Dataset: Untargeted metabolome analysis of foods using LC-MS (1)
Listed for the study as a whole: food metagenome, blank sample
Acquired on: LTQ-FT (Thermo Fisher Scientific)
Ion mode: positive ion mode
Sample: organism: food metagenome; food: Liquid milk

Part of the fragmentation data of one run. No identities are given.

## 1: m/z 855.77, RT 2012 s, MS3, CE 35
Abundant at m/z 477.6602,611.1214,632.4910,727.5134,740.4339,783.0966,789.2862,807.0681,820.6355,824.6711,833.1288,837.7632,838.5114,842.4808,843.6847,846.8082.
Less abundant at m/z 369.0594,448.5885,466.4042,499.7397,534.5574,581.4426,595.6319,599.1127,612.1387,614.5447,621.1854,671.4162,718.4632,723.2741,741.9496,762.1655,763.9462,811.6635,813.7402,839.1522.

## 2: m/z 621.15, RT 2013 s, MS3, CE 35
Abundant at m/z 612.1234.
Less abundant at m/z 459.1581,512.6364,525.5064,547.6703,548.4767,556.9526,594.5007,603.2496,604.2581.

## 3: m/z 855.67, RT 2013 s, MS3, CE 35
Abundant at m/z 596.6501,611.2515,671.6783,723.3902,727.4955,740.3646,797.7853,819.6889,837.6019,842.4541,846.7212.
Less abundant at m/z 278.0564,351.8285,369.1396,374.4913,406.4060,458.2762,466.3556,476.0979,574.9929,599.6860,612.2074,616.6035,632.3596,678.8760,687.3668,709.6460,717.6005,722.3671,741.7204,745.5808,811.4154,824.7647,833.5084,839.0860,843.4507.

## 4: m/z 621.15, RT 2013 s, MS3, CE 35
Abundant at m/z 612.0342.
Less abundant at m/z 447.5928,482.2861,513.0997,547.9647,556.6980,603.1387,603.9269.
Low abundance at m/z 538.5245.

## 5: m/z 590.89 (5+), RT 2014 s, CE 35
Abundant at m/z 414.5729,521.6924,549.3448,580.8126,581.5215,613.6271,617.9406,642.1520,646.4998,847.1487,855.6596,1979.3156.
Less abundant at m/z 369.2951,539.6603,542.8783,544.8831,553.6240,576.9931,611.3987,621.2355,637.8659,669.8129,674.2220,678.4182,694.9828,713.2510,838.2092,856.5845,1842.0865,1951.1027,1959.1199,1961.0120,1975.4506,1981.5704,1988.4332,1999.3907.

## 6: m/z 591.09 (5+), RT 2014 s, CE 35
Abundant at m/z 414.5562,521.6066,553.7690,580.7812,581.5042,618.0118,642.0671,646.5921,855.7139,1957.5873.
Less abundant at m/z 369.2815,536.4601,539.7022,543.1364,549.2856,577.0316,611.3348,613.5799,621.0403,637.6354,642.7164,670.0050,674.2704,678.7010,695.1596,713.4310,838.5528,846.9588,847.7148,856.6033,1937.5692,1947.5897,1972.0040,1974.2716,1991.1653,1998.9420.

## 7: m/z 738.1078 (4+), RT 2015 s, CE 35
Abundant at m/z 611.8498,620.9571,621.5916,695.0954,780.9540,855.6929,861.6955,941.5728.
Less abundant at m/z 369.2056,612.4911,669.5690,674.1796,678.7214,689.1028,695.7042,706.3976,725.8206,729.6108,774.8182,811.7127,817.2618,817.9335,823.4245,831.2340,832.0118,847.1362,849.9089,856.6536,912.1350,935.3060,935.9197,1925.7784,1955.7186,1962.8942.
Low abundance at m/z 768.9709,1994.1379.

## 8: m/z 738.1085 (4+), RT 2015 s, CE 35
Abundant at m/z 611.7602,612.5970,621.1382,689.2625,695.1227,729.6850,780.7120,855.7250,861.5683,935.6038,941.6099,1926.4884,1974.8182.
Less abundant at m/z 625.0383,669.9189,674.1967,678.7343,725.0636,725.8295,774.9011,781.5383,817.6313,823.3494,823.9851,831.3378,846.8771,847.6500,856.6574,911.9124,1904.7174,1940.2688,1950.9518,1956.2224,1966.6786,1979.0140,1992.2780.

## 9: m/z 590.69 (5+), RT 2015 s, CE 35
Abundant at m/z 414.5173,521.5768,553.6631,581.4899,613.4209,617.9598,642.1287,646.4190,855.7346,1985.3577.
Less abundant at m/z 369.2136,539.6835,542.9811,549.2290,576.9500,580.5041,611.2513,621.2094,637.8887,669.9261,674.1230,678.4760,695.1423,838.3508,847.1452,1921.0299,1947.2318,1951.8693,1962.3669,1964.4716,1978.3412,1979.5276,1980.2786,1989.9481,1995.8029,1997.6088.

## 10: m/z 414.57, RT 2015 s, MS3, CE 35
Abundant at m/z 371.5038,402.7114,408.4263.
Less abundant at m/z 129.6809,230.3624,278.7437,331.4165,388.3013.
Low abundance at m/z 268.1789,372.2274,387.4608,409.1087.

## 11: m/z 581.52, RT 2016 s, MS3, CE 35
Abundant at m/z 541.5053.
Less abundant at m/z 408.7697,504.2083,512.6087,516.6981,521.7285,527.1225,534.0604,544.8541,550.1339,566.7696,572.4747.
Low abundance at m/z 545.5139,546.4477,547.9725.

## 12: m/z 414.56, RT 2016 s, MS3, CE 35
Abundant at m/z 402.6886,408.4556.
Less abundant at m/z 129.0661,146.9472,221.6676,225.3368,230.4513,267.9711,325.4356,331.2887,331.9584,371.8237.
Low abundance at m/z 276.7889,385.3160,387.6053.

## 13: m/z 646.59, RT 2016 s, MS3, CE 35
Abundant at m/z 618.1201,621.2245,633.1365,633.8317,637.6742.
Less abundant at m/z 459.5277,556.7560,557.4804,586.3931,598.9952,608.9610,610.1436,613.4700,622.0936,627.6508,629.2980.
Low abundance at m/z 373.2927,612.3894,626.9290.

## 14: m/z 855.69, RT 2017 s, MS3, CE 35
Abundant at m/z 632.3690,740.3686,813.3681,819.9973,824.8013,837.7344,838.6905,842.5152,843.4634,846.5934.
Less abundant at m/z 337.1881,376.1996,482.6705,483.2730,571.6151,596.5870,611.7921,614.3250,615.4342,620.9884,633.3580,677.2490,706.2023,710.5803,711.5215,717.8056,723.3329,724.3873,727.3738,742.0842,778.6450,825.6978,830.0587,835.2820,844.2382,848.0821.

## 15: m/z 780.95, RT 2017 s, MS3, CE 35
Abundant at m/z 612.1609,621.2809,726.3736,737.9176.
Less abundant at m/z 478.6027,556.8389,664.7901,708.1980,750.7615,763.2480.

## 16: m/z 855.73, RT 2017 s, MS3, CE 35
Abundant at m/z 593.6642,594.4494,632.3822,705.5281,723.4747,726.5517,727.5263,740.3654,741.6740,788.9688,817.9828,822.0567,824.5775,825.4796,829.7606,838.0491,842.5589,843.6009,846.9147.
Less abundant at m/z 240.6375,374.1773,500.0994,547.6224,599.5086,611.2007,612.5484,614.4205,617.3470,694.8922,722.0923,728.7824,736.5788,751.3414,774.7761,838.9847,847.6515.

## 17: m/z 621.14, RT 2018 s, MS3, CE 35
Abundant at m/z 603.2449,612.1579.
Less abundant at m/z 459.6390,492.5888,498.9703,534.4654,548.0504,556.6043,557.2826,613.1972.
Low abundance at m/z 244.1680,331.1993,441.6778,469.3997,483.0270.

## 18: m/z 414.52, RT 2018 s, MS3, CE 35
Abundant at m/z 371.5080,402.4850,408.4198.
Less abundant at m/z 128.9823,276.7734,365.3683,387.2009,397.0170.
Low abundance at m/z 230.1396,281.2574,320.9973,331.5118.

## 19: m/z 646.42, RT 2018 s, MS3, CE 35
Abundant at m/z 609.8332,612.0551,620.2781,621.3652,633.1865,633.7986,637.8267.
Less abundant at m/z 198.9352,243.0171,459.5358,596.9832,599.8450,614.8763,617.7798,626.7161,627.6051,638.6657.
Low abundance at m/z 547.3503.

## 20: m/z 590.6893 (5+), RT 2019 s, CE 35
Abundant at m/z 414.4826,521.5972,577.0829,581.5013,613.5050,618.0104,642.1501,646.5511,674.2474,855.7824.
Less abundant at m/z 369.2782,536.1178,539.5150,543.0412,549.3143,553.6631,580.7336,611.2822,620.9151,621.6100,637.9016,665.6276,669.7940,670.4464,678.6662,694.9270,702.2477,713.5434,838.8244,847.1663,856.6209,1910.2136,1922.9288,1944.9084,1977.1107.
Low abundance at m/z 408.5902.

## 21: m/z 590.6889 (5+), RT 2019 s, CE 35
Abundant at m/z 414.5460,521.7139,549.2993,581.4313,613.6710,617.9455,642.1211,646.6404,856.1414,1959.8412,1980.7585,1985.2413,1996.2343.
Less abundant at m/z 539.4323,543.0588,553.7443,577.1011,580.5881,582.3803,609.4016,611.3129,620.9370,638.0229,670.4539,674.2570,694.9408,847.1120,855.4641,1776.5559,1891.8990,1935.8256,1957.5956,1961.2062,1962.5297,1991.1788,1994.4801.

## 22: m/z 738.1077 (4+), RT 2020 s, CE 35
Abundant at m/z 621.1370,855.7054,1980.3820,1982.0638,1997.2467.
Less abundant at m/z 611.2894,612.0649,622.0025,674.0158,689.1362,695.2170,702.2658,725.1907,726.4850,729.7217,775.0352,780.9777,823.4643,824.1884,831.4084,846.9943,847.6616,856.7076,861.5679,912.3716,935.7288,941.5933,1869.1653,1925.1923,1952.4564,1962.1798,1963.6488,1967.4183,1968.7865,1990.0516,1995.1002.

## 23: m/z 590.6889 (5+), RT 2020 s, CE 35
Abundant at m/z 414.4913,521.5906,553.6198,581.4240,617.8572,642.0572,646.4161,855.7334,1972.4764.
Less abundant at m/z 369.1520,483.2693,536.2487,539.4737,543.0419,549.2676,577.1571,580.8222,611.3901,613.5240,620.8687,621.5459,637.7795,669.7820,674.0682,678.4716,695.1697,713.4484,838.7585,847.0750,856.5664,1902.0758,1949.8113,1961.7159,1962.9955,1991.1581,1993.1643.

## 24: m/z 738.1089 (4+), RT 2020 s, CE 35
Abundant at m/z 611.8059,621.2785,674.0035,689.1619,695.1295,729.7497,780.8025,855.6922,856.6021,861.6433,941.9891,1964.0670.
Less abundant at m/z 612.5845,642.1252,669.7242,674.6833,678.3787,706.7679,723.3515,725.2121,726.0566,774.8942,781.7264,817.9172,823.5378,831.4061,846.8516,847.7692,929.7886,935.4604,936.1371,941.1938,1952.2766,1956.7776,1985.3358,1994.2859.

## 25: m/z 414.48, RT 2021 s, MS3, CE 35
Abundant at m/z 276.8745,371.7760,391.0505,396.2568,402.7059,408.4295.
Less abundant at m/z 128.9302,130.0444,146.9216,218.2679,221.6609,226.3648,230.2958,251.2692,281.6048,286.2991,287.7187,313.8996,325.1544,331.2653,357.1948,365.7849,388.4731.

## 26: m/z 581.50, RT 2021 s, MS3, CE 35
Abundant at m/z 505.3102,541.6002,544.7084,572.4133.
Less abundant at m/z 416.1041,441.2294,503.9765,522.1059,525.8250,532.6987,539.4363,542.2873,546.0120,547.7117,564.4704,568.2183,573.1226,573.7945.
Low abundance at m/z 332.1463.

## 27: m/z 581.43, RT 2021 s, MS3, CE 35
Abundant at m/z 415.0593,422.3030,517.1558,520.2226,541.8557,545.0124,548.0527,548.7239,549.6489,571.8782.
Less abundant at m/z 210.7462,218.0935,408.7208,414.4054,451.1265,504.0870,554.7387,556.4980,558.5435.

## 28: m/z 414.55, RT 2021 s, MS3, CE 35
Abundant at m/z 402.5151,408.4128.
Less abundant at m/z 156.8433,267.7462,311.3974,331.8415,365.6344,371.3211,393.7068.

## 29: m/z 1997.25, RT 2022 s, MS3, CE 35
Abundant at m/z 1924.0576,1941.9285,1958.0879,1961.8699,1962.6208,1984.4363,1985.2014,1986.7300,1995.0061.
Less abundant at m/z 1800.9619,1816.1147,1833.3762,1843.7290,1882.4546,1901.2871,1915.9915,1917.4353,1932.8845,1933.5159,1934.1208,1937.6667,1945.0771,1953.0049,1953.7087,1955.6584,1956.8379,1959.5637,1963.4800,1965.8496,1975.0393,1975.9561,1976.5884,1980.4407,1981.6536,1983.7961,1990.3188.

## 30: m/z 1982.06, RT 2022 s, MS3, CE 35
Abundant at m/z 1961.2869.
Less abundant at m/z 1763.2053,1858.0774,1874.0911,1884.4331,1898.4712,1912.7676,1923.0452,1925.2263,1928.0288,1937.1406,1941.8689,1943.7363,1951.2131,1952.0671,1955.8923,1957.9519,1959.0542,1962.7517,1965.4900,1968.3674,1970.0166,1971.4250,1973.4478,1977.0930,1979.8682.
Low abundance at m/z 1947.1624,1974.6504.
